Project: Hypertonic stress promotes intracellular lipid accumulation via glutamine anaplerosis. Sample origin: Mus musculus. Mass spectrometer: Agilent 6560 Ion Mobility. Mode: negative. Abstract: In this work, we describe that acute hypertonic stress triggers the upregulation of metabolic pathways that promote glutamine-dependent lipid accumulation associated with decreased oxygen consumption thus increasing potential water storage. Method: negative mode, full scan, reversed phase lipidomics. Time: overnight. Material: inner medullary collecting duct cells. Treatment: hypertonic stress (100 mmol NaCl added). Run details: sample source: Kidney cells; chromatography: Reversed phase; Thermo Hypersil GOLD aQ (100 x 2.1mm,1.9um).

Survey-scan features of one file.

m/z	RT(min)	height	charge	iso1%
823.0482	12.22	8.9e3	-	-
194.9896	12.22	8.6e3	-	-
537.0260	12.22	8.5e3	-	-
979.0624	12.22	8.5e3	-	-
877.0526	12.22	8.5e3	-	-
869.0531	12.22	8.5e3	-	-
743.0420	12.22	8.3e3	-	-
273.1342	12.22	8.0e3	-	-
343.0051	12.22	7.8e3	-	-
919.0579	12.22	7.7e3	-	-
229.1440	12.22	7.7e3	-	-
267.0006	12.22	7.6e3	-	-
961.0611	12.22	7.5e3	-	-
906.6146	12.24	1.4e4	-	-
347.0043	12.24	9.0e3	-	-
871.0535	12.24	8.9e3	-	-
337.0042	12.24	8.2e3	-	-
403.0113	12.24	8.0e3	-	-
593.5497	12.25	2.1e4	1	48
753.0445	12.25	9.4e3	-	-
463.0155	12.25	9.0e3	-	-
459.0225	12.25	7.9e3	-	-
481.4612	12.25	7.6e3	-	-
315.0045	12.25	7.6e3	-	-
283.0012	12.25	7.6e3	-	-
820.5502	12.27	2.0e4	-	-
1641.0931	12.27	1.7e4	1	98
821.5413	12.27	8.6e3	-	-
230.9970	12.27	7.8e3	-	-
721.6364	12.27	7.7e3	-	-
1565.0684	12.29	1.5e4	1	98
1667.1086	12.29	1.4e4	1	91
635.5518	12.29	1.0e4	-	-
1608.1186	12.30	2.1e4	1	95
920.5628	12.30	1.6e4	1	58
1634.1321	12.30	1.5e4	1	105
673.4844	12.30	1.1e4	-	-
1382.8140	12.30	1.0e4	1	75
1543.1095	12.30	8.2e3	-	-
1591.0814	12.32	1.9e4	1	102
705.5151	12.32	1.7e4	1	44
691.5086	12.32	1.2e4	-	-
768.5263	12.32	1.1e4	-	-
1445.0497	12.34	9.8e3	-	-
1520.0791	12.34	9.5e3	1	110
731.5298	12.35	1.2e4	-	-
1546.0882	12.35	9.6e3	-	-
662.4759	12.35	9.1e3	-	-
1547.0934	12.37	1.6e4	1	70
806.4945	12.37	1.1e4	-	-
784.5871	12.37	7.9e3	-	-
849.5646	12.39	1.3e4	-	-
732.4843	12.39	1.2e4	1	57
1391.0595	12.42	1.5e4	1	86
737.5363	12.42	1.2e4	-	-
1625.0671	12.42	8.5e3	1	104
1693.1250	12.42	8.1e3	1	105
1575.0684	12.44	8.1e3	1	98
850.6180	12.45	1.7e4	-	-
1651.0788	12.45	1.5e4	1	102
1502.1471	12.45	1.2e4	1	99
1522.0780	12.47	2.1e4	1	94
722.6176	12.47	1.9e4	1	49
1417.0736	12.47	1.4e4	1	85
1520.2733	12.47	8.1e3	1	101
675.5352	12.49	2.0e4	1	52
1512.0517	12.49	1.3e4	1	105
1601.0674	12.49	1.2e4	1	95
848.5489	12.49	8.3e3	-	-
1564.1174	12.50	1.6e4	1	86
1462.0299	12.50	1.5e4	1	88
1475.0896	12.50	1.3e4	1	136
912.6286	12.50	1.3e4	1	71
1583.0550	12.50	9.3e3	-	-
1659.0849	12.50	8.5e3	1	93
1567.0869	12.52	1.8e4	-	-
1609.0680	12.52	1.6e4	1	112
798.5604	12.53	2.0e4	-	-
1520.0517	12.53	1.5e4	1	113
1636.0875	12.53	1.0e4	-	-
721.5020	12.55	1.1e4	-	-
1596.1086	12.55	1.0e4	-	-
840.5162	12.55	1.0e4	-	-
1271.0203	12.55	9.1e3	-	-
1577.0795	12.55	8.7e3	1	70
1512.0922	12.55	8.3e3	-	-
522.4893	12.58	1.5e4	1	48
718.5275	12.58	1.3e4	-	-
1420.0396	12.58	1.2e4	1	85
1603.0989	12.58	9.2e3	1	70
743.5412	12.60	2.0e4	-	-
929.5365	12.60	1.7e4	1	51
1611.0856	12.60	1.3e4	-	-
661.5577	12.62	1.6e4	1	49
649.5597	12.62	1.0e4	-	-
1628.1128	12.62	7.5e3	-	-
1653.1280	12.62	7.5e3	1	115
1621.1309	12.63	2.0e4	1	53
904.5755	12.65	1.4e4	1	54
1524.0853	12.65	1.2e4	-	-
